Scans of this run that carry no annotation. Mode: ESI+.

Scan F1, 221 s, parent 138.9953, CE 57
strong (>30%): 72.9375 83.9868 98.9843

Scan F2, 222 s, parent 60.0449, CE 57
strong (>30%): 60.0450
medium (5-30%): 60.0814

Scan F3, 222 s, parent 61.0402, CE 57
strong (>30%): 61.0402
weak (<5%): 53.4122

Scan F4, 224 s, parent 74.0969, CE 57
strong (>30%): 74.0969
medium (5-30%): 57.0705
weak (<5%): 56.0501 69.0997

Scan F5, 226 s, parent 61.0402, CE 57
strong (>30%): 61.0402

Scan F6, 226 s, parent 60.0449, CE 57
strong (>30%): 60.0450
weak (<5%): 60.0814

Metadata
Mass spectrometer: Thermo Q Exactive HF hybrid Orbitrap
Material: bacterial growth medium
Medium: Brain Heart Infusion
Run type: medium control
Sample: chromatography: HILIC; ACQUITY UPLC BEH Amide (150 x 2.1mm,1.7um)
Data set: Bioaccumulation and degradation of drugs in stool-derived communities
